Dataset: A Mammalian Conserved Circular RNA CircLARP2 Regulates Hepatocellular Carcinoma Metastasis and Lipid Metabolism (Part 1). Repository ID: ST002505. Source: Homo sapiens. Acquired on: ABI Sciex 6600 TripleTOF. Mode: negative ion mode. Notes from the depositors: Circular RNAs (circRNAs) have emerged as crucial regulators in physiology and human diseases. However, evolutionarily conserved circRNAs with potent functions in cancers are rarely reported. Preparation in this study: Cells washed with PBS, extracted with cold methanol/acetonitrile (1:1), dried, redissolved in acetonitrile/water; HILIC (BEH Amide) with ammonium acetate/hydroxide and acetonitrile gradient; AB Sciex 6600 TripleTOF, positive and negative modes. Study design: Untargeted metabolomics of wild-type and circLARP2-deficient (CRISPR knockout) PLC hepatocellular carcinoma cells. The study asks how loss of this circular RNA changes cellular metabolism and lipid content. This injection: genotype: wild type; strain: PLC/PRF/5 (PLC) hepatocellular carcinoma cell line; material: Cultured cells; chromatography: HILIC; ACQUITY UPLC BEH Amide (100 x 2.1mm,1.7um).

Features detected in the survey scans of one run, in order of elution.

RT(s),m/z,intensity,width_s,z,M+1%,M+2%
803,1196.785,1.9e5,6,-,-,-
804,780.594,6.8e5,7,1,51,-
804,656.579,3.6e5,7,-,-,-
804,888.634,1.7e5,8,1,60,-
804,760.626,1.5e5,9,-,-,-
805,696.618,9.5e5,6,1,47,14
805,620.601,5.5e5,6,1,48,-
805,683.598,4.6e5,6,1,39,-
805,734.594,2.7e5,6,1,43,-
805,728.644,1.9e5,4,-,-,-
805,650.612,1.6e5,7,1,52,-
807,924.677,4.4e5,8,1,69,-
807,311.021,1.5e5,11,-,-,-
807,948.712,1.3e5,9,-,-,-
807,682.637,1.3e5,5,-,-,-
808,810.685,1.1e6,6,1,50,-
808,206.973,1.1e6,40,-,-,-
808,1310.756,8.2e5,8,1,68,35
808,594.585,7.6e5,6,1,45,13
808,657.581,7.1e5,7,1,48,-
808,630.562,5.3e5,6,1,38,24
808,1398.898,3.3e5,6,1,45,-
808,754.570,2.7e5,6,-,-,-
808,1378.747,2.6e5,10,1,84,-
808,708.578,2.4e5,6,1,60,-
808,1386.764,1.9e5,8,-,-,-
808,1749.199,1.5e5,4,-,-,-
808,401.079,1.5e5,13,-,-,-
808,1307.749,1.3e5,9,-,-,-
808,941.673,1.2e5,10,-,-,-
809,637.591,1.0e6,7,1,50,11
809,1197.789,9.6e5,8,1,72,34
809,1264.756,8.3e5,8,1,84,56
809,873.680,8.0e5,8,-,-,-
809,1202.780,7.8e5,8,1,80,31
809,1238.757,4.7e5,10,1,78,69
809,1332.738,4.5e5,9,1,75,35
809,875.693,2.3e5,10,-,-,-
809,1294.770,2.3e5,8,1,92,53
809,890.700,2.2e5,7,1,57,-
809,893.672,2.0e5,7,-,-,-
809,1233.704,1.9e5,8,1,105,-
809,654.583,1.8e5,5,-,-,-
809,1218.747,1.5e5,8,1,75,-
809,970.670,1.2e5,5,-,-,-
809,736.648,1.1e5,19,-,-,-
810,727.624,6.1e5,6,1,54,-
810,848.621,4.4e5,8,1,50,29
810,988.703,3.6e5,10,1,67,-
810,1270.769,3.2e5,9,1,68,28
810,1034.742,2.8e5,7,-,-,-
810,787.645,1.6e5,10,-,-,-
810,230.956,1.4e5,34,-,-,-
810,627.563,1.2e5,5,-,-,-
811,784.670,8.1e5,7,-,-,-
811,778.620,4.2e5,6,1,46,-
811,1385.890,2.9e5,8,1,68,35
811,754.659,2.1e5,6,1,43,-
811,1306.743,1.8e5,10,-,-,-
811,301.932,1.1e5,8,-,-,-
811,749.644,1.0e5,4,-,-,-
812,922.696,8.5e5,10,1,61,-
812,792.583,6.5e5,8,1,55,19
812,700.604,6.3e5,8,1,58,43
812,914.649,5.5e5,7,1,51,22
812,1384.760,4.3e5,11,1,88,-
812,760.514,3.3e5,8,1,46,-
812,1338.756,1.9e5,9,1,52,-
812,1400.725,1.7e5,11,1,102,44
812,990.719,1.5e5,17,-,-,-
812,1452.748,1.3e5,10,1,82,-
812,1308.740,1.2e5,10,-,-,-
812,1446.731,1.1e5,8,-,-,-
813,746.595,1.1e6,7,1,50,16
813,962.689,5.8e5,8,1,63,-
813,1016.736,5.4e5,9,1,62,-
813,722.633,4.3e5,7,1,66,17
813,786.642,2.5e5,8,-,-,-
813,717.618,2.4e5,6,1,47,-
813,964.663,1.8e5,10,-,-,-
813,899.661,1.1e5,8,-,-,-
814,684.618,7.9e5,8,1,54,14
814,982.637,1.7e5,7,1,55,-
814,674.588,1.7e5,8,-,-,-
814,777.520,1.1e5,5,-,-,-
814,514.895,1.0e5,5,-,-,-
815,248.961,7.2e5,8,-,-,-
815,812.621,4.7e5,8,1,53,15
815,304.915,3.5e5,10,-,-,-
815,378.920,3.4e5,8,-,-,-
815,660.596,3.3e5,6,1,57,-
815,638.613,3.0e5,7,1,45,-
815,862.634,1.8e5,6,-,-,-
815,885.679,1.6e5,10,-,-,-
815,872.569,1.4e5,13,-,-,-
815,861.663,1.2e5,5,-,-,-
815,1030.679,1.1e5,6,-,-,-
816,730.579,1.4e6,7,1,46,12
816,242.944,8.8e5,12,-,-,-
816,822.687,8.2e5,7,1,55,18
816,936.679,5.7e5,6,1,60,-
816,310.932,5.0e5,10,-,-,-
816,316.949,4.4e5,8,-,-,-
816,662.612,3.8e5,8,1,44,-
816,1006.745,3.5e5,6,1,60,-
816,203.060,3.2e5,16,-,-,-
816,850.597,3.2e5,9,1,56,-
816,798.566,3.0e5,7,1,39,-
816,960.557,2.9e5,7,1,51,-
816,900.718,1.9e5,7,1,57,-
816,954.541,1.9e5,9,1,63,-
816,384.937,1.8e5,6,-,-,-
816,934.655,1.7e5,8,-,-,-
816,1004.666,1.7e5,7,1,81,-
816,802.564,1.5e5,61,-,-,-
816,446.907,1.5e5,8,-,-,-
816,306.920,1.1e5,5,-,-,-
816,691.555,1.1e5,5,-,-,-
816,960.739,1.1e5,4,1,52,-
817,866.668,1.2e6,11,1,60,-
817,892.569,6.3e5,9,1,52,18
817,786.605,4.1e5,9,1,50,-
817,1397.894,3.7e5,8,1,86,-
817,708.618,3.6e5,11,1,60,-
817,886.552,2.9e5,9,1,44,-
817,1165.772,1.8e5,13,1,78,-
817,226.966,1.6e5,10,-,-,-
817,918.585,1.2e5,7,1,49,-
817,1028.543,1.2e5,6,1,78,-
817,623.528,1.1e5,11,-,-,-
817,372.903,1.0e5,10,-,-,-
818,606.585,1.3e6,7,1,43,12
818,720.579,4.3e5,7,1,60,-
818,814.552,2.1e5,7,1,56,-
818,766.571,1.8e5,7,-,-,-
818,1465.881,1.5e5,7,1,75,-
818,767.573,1.5e5,4,-,-,-
818,734.499,1.5e5,5,-,-,-
818,634.580,1.2e5,6,-,-,-
818,802.614,1.2e5,5,1,66,-
818,1022.527,1.1e5,6,-,-,-
818,841.572,1.1e5,9,-,-,-
818,647.621,1.1e5,6,-,-,-
818,840.558,1.1e5,5,-,-,-
819,692.623,1.2e6,15,1,45,12
819,1112.749,1.1e6,6,1,60,22
819,978.650,5.6e5,6,1,60,18
819,1034.732,2.8e5,6,-,-,-
819,836.617,2.5e5,7,1,57,-
819,1180.735,2.4e5,5,1,72,-
819,874.604,2.2e5,7,1,63,36
819,892.685,2.2e5,13,1,59,-
819,1554.271,2.0e5,6,1,103,-
819,694.597,1.9e5,8,-,-,-
819,646.617,1.5e5,14,-,-,-
819,941.594,1.3e5,5,1,85,-
819,900.634,1.2e5,5,-,-,-
819,926.632,1.2e5,4,-,-,-
819,1046.639,1.1e5,6,-,-,-
820,704.623,1.4e6,7,1,49,12
820,806.612,1.2e6,7,1,57,26
820,942.689,6.9e5,6,1,52,15
820,864.674,4.9e5,7,1,50,-
820,956.659,4.1e5,8,1,66,28
820,1235.841,2.6e5,6,1,77,38
820,658.617,2.0e5,8,1,57,-
820,1191.786,1.9e5,17,-,-,-
820,1351.888,1.3e5,17,-,-,-
820,1066.740,1.3e5,5,1,51,-
820,1040.624,1.1e5,4,-,-,-
821,682.600,5.6e5,8,1,58,-
821,636.596,4.7e5,7,-,-,-
821,721.613,1.4e5,6,-,-,-
821,1050.665,1.2e5,5,-,-,-
822,847.697,1.2e6,8,1,55,18
822,1170.688,4.3e5,6,1,83,34
822,1222.707,2.9e5,5,1,66,-
822,891.686,2.5e5,17,-,-,-
822,1730.341,2.4e5,5,1,118,70
822,256.956,2.3e5,28,-,-,-
822,1223.840,2.3e5,5,1,70,-
822,881.688,1.9e5,7,-,-,-
822,1117.663,1.8e5,6,1,106,-
822,787.673,1.6e5,6,-,-,-
822,377.274,1.4e5,34,-,-,-
822,379.270,1.3e5,45,-,-,-
822,1238.675,1.1e5,5,-,-,-
823,1102.702,1.0e6,7,1,68,27
823,231.932,1.0e6,29,-,-,-
823,1035.735,8.1e5,6,1,72,24
823,1148.704,8.1e5,7,1,61,30
823,982.677,5.3e5,8,1,57,18
823,1076.704,4.3e5,5,1,62,54
823,1108.714,2.6e5,5,-,-,-
823,668.620,2.4e5,7,-,-,-
823,265.149,2.4e5,27,-,-,-
823,1063.775,1.6e5,4,-,-,-
823,1070.709,1.5e5,5,-,-,-
823,1192.789,1.5e5,16,-,-,-
823,722.634,1.4e5,4,-,-,-
